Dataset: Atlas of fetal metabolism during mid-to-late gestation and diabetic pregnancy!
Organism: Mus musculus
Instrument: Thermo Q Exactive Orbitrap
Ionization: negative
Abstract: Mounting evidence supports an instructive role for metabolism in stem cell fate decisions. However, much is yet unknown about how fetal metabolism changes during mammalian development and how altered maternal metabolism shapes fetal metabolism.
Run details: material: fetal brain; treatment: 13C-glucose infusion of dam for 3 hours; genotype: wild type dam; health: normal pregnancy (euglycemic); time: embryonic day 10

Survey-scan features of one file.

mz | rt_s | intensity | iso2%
365.2451 | 101 | 1.1e5 | -
210.1488 | 101 | 9.8e4 | -
500.2770 | 104 | 2.3e5 | -
341.2796 | 104 | 2.2e5 | -
256.1006 | 104 | 1.8e5 | -
429.1544 | 104 | 1.5e5 | -
287.2219 | 104 | 1.2e5 | -
183.1379 | 104 | 1.1e5 | -
280.2938 | 107 | 2.2e5 | -
199.1330 | 107 | 2.1e5 | -
452.2768 | 107 | 1.9e5 | -
299.2217 | 107 | 1.9e5 | -
227.1279 | 107 | 1.7e5 | -
280.2249 | 107 | 1.3e5 | -
356.1706 | 107 | 1.2e5 | -
763.5585 | 107 | 1.1e5 | -
185.1171 | 110 | 2.2e5 | -
143.0700 | 110 | 1.9e5 | -
433.1496 | 110 | 1.5e5 | -
155.0701 | 110 | 1.5e5 | -
99.0437 | 110 | 1.5e5 | -
582.3394 | 110 | 1.5e5 | -
478.2920 | 110 | 1.0e5 | -
182.9912 | 110 | 9.8e4 | -
604.3236 | 110 | 9.5e4 | -
151.0387 | 110 | 8.1e4 | -
162.0184 | 110 | 7.0e4 | -
273.1703 | 110 | 6.9e4 | -
465.1430 | 113 | 2.3e5 | -
213.1122 | 113 | 1.5e5 | -
213.0218 | 113 | 1.5e5 | -
256.1926 | 113 | 1.2e5 | -
182.8971 | 113 | 1.1e5 | -
278.1996 | 113 | 8.9e4 | -
229.1438 | 113 | 8.3e4 | -
173.1171 | 115 | 2.4e5 | -
213.1598 | 115 | 2.4e5 | -
187.1327 | 115 | 1.6e5 | -
201.1121 | 115 | 1.4e5 | -
145.1220 | 115 | 9.7e4 | -
156.1016 | 115 | 8.5e4 | -
241.1072 | 115 | 8.1e4 | -
211.0964 | 115 | 6.7e4 | -
255.2721 | 118 | 2.4e5 | -
185.0807 | 118 | 2.4e5 | -
127.0750 | 118 | 2.1e5 | -
145.0856 | 118 | 2.1e5 | -
311.0762 | 118 | 2.0e5 | -
200.1282 | 118 | 1.9e5 | -
241.1438 | 118 | 1.9e5 | -
283.1183 | 118 | 1.8e5 | -
183.1014 | 118 | 1.7e5 | -
187.0964 | 118 | 1.7e5 | -
178.0497 | 118 | 1.6e5 | -
113.0594 | 118 | 1.6e5 | -
189.1121 | 118 | 1.5e5 | -
169.0858 | 118 | 1.4e5 | -
182.9358 | 118 | 1.2e5 | -
182.9880 | 118 | 1.1e5 | -
245.1385 | 118 | 9.2e4 | -
243.1229 | 118 | 9.2e4 | -
213.0762 | 118 | 9.1e4 | -
215.0915 | 118 | 9.1e4 | -
227.0917 | 118 | 8.6e4 | -
197.0809 | 118 | 8.4e4 | -
226.1076 | 118 | 7.8e4 | -
163.0148 | 118 | 7.1e4 | -
797.5581 | 118 | 6.0e4 | -
357.0606 | 121 | 1.3e5 | -
140.0703 | 121 | 1.1e5 | -
201.0757 | 121 | 7.0e4 | -
165.0544 | 124 | 1.3e5 | -
116.9270 | 124 | 8.3e4 | -
192.0653 | 124 | 6.2e4 | -
213.9629 | 124 | 5.0e4 | -
215.0551 | 124 | 4.6e4 | -
188.0917 | 127 | 2.2e5 | -
150.0546 | 127 | 9.3e4 | -
171.0108 | 127 | 8.1e4 | -
137.0230 | 127 | 6.8e4 | -
113.0229 | 127 | 6.5e4 | -
264.0903 | 127 | 3.2e4 | -
244.1180 | 127 | 3.2e4 | -
131.0700 | 130 | 2.1e5 | -
172.9901 | 130 | 1.7e5 | -
214.9871 | 130 | 1.4e5 | -
242.0064 | 130 | 1.2e5 | -
182.9545 | 130 | 7.6e4 | -
216.9841 | 130 | 5.6e4 | -
112.9596 | 130 | 4.7e4 | -
166.0760 | 130 | 3.2e4 | -
182.9738 | 130 | 3.1e4 | -
91.0206 | 133 | 2.0e5 | -
665.3000 | 133 | 1.2e5 | -
206.0212 | 133 | 8.3e4 | -
103.0750 | 133 | 5.1e4 | -
204.1230 | 133 | 2.8e4 | -
171.1126 | 136 | 4.0e4 | -
205.1072 | 136 | 3.0e4 | -
134.0457 | 140 | 2.2e5 | -
170.0811 | 140 | 7.0e4 | -
139.0057 | 140 | 5.0e4 | -
189.0294 | 140 | 4.8e4 | -
296.0815 | 140 | 4.5e4 | -
149.0264 | 140 | 4.4e4 | -
122.0454 | 143 | 1.1e5 | -
184.9667 | 143 | 6.1e4 | -
158.0809 | 143 | 5.7e4 | -
118.0395 | 143 | 4.1e4 | -
184.9322 | 143 | 3.9e4 | -
206.1386 | 143 | 3.6e4 | -
166.1095 | 143 | 3.3e4 | -
231.0866 | 143 | 2.9e4 | -
166.0213 | 143 | 2.4e4 | -
273.1337 | 143 | 2.0e4 | -
93.0331 | 146 | 8.6e4 | -
102.0368 | 146 | 4.0e4 | -
253.0856 | 146 | 3.1e4 | -
166.0293 | 146 | 3.1e4 | -
192.0490 | 146 | 2.6e4 | -
182.9491 | 146 | 2.1e4 | -
176.0452 | 146 | 2.1e4 | -
188.9851 | 149 | 1.8e5 | -
133.0509 | 149 | 7.6e4 | -
241.0822 | 149 | 5.0e4 | -
108.0203 | 149 | 3.6e4 | -
280.3192 | 149 | 3.4e4 | -
110.0233 | 149 | 3.0e4 | -
271.0943 | 149 | 1.9e4 | -
125.0340 | 152 | 1.5e5 | -
115.0020 | 152 | 9.4e4 | -
173.0344 | 152 | 7.8e4 | -
120.0201 | 152 | 3.8e4 | -
126.0373 | 152 | 3.2e4 | -
277.0589 | 152 | 2.9e4 | -
206.0084 | 152 | 2.4e4 | -
308.0567 | 152 | 2.0e4 | -
154.9972 | 155 | 1.6e5 | -
121.0663 | 155 | 9.7e4 | -
96.0077 | 155 | 5.2e4 | -
114.9351 | 155 | 3.6e4 | -
118.0576 | 155 | 3.5e4 | -
325.5767 | 155 | 2.9e4 | -
231.1342 | 155 | 2.5e4 | -
191.0912 | 155 | 2.5e4 | -
260.1286 | 155 | 2.2e4 | -
80.0104 | 155 | 1.6e4 | -
176.0374 | 159 | 1.3e5 | -
237.0905 | 159 | 9.9e4 | -
361.0450 | 159 | 9.2e4 | -
130.9295 | 159 | 6.0e4 | -
188.9382 | 159 | 5.2e4 | -
123.9008 | 159 | 4.5e4 | -
105.9345 | 159 | 3.6e4 | -
121.0669 | 159 | 3.4e4 | -
132.8664 | 159 | 3.3e4 | -
312.0103 | 159 | 2.5e4 | -
240.1427 | 159 | 1.9e4 | -
116.9581 | 162 | 4.7e4 | -
99.0073 | 162 | 4.3e4 | -
137.9392 | 162 | 3.4e4 | -
161.0807 | 162 | 3.1e4 | -
116.0703 | 162 | 2.5e4 | -
167.0465 | 162 | 1.9e4 | -
230.9853 | 162 | 1.9e4 | -
170.9956 | 165 | 2.2e5 | -
206.0456 | 165 | 1.3e5 | -
242.9820 | 165 | 1.1e5 | -
151.0498 | 165 | 9.2e4 | -
232.1181 | 165 | 3.4e4 | -
166.0131 | 165 | 2.4e4 | -
152.5334 | 165 | 2.1e4 | -
194.0117 | 168 | 2.3e5 | -
121.0379 | 168 | 1.7e5 | -
144.0652 | 168 | 3.7e4 | -
197.0217 | 168 | 3.3e4 | -
290.0286 | 168 | 2.8e4 | -
217.0708 | 168 | 2.1e4 | -
204.9123 | 168 | 1.9e4 | -
169.0240 | 168 | 1.7e4 | -
358.0639 | 168 | 1.6e4 | -
138.0547 | 171 | 1.5e5 | -
137.0342 | 171 | 6.1e4 | -
152.0340 | 171 | 4.1e4 | -
121.0986 | 171 | 3.7e4 | -
119.0236 | 171 | 3.0e4 | -
343.0625 | 171 | 3.0e4 | -
125.0231 | 171 | 2.0e4 | -
208.9336 | 171 | 1.9e4 | -
182.9715 | 174 | 9.3e4 | -
192.0324 | 174 | 6.5e4 | -
136.0139 | 174 | 5.8e4 | -
177.0216 | 174 | 5.2e4 | -
184.9890 | 174 | 3.4e4 | -
211.0366 | 174 | 3.2e4 | -
187.1075 | 174 | 2.8e4 | -
835.5292 | 174 | 2.7e4 | -
767.5359 | 174 | 2.0e4 | -
760.5127 | 174 | 1.9e4 | -
742.5370 | 174 | 1.9e4 | -
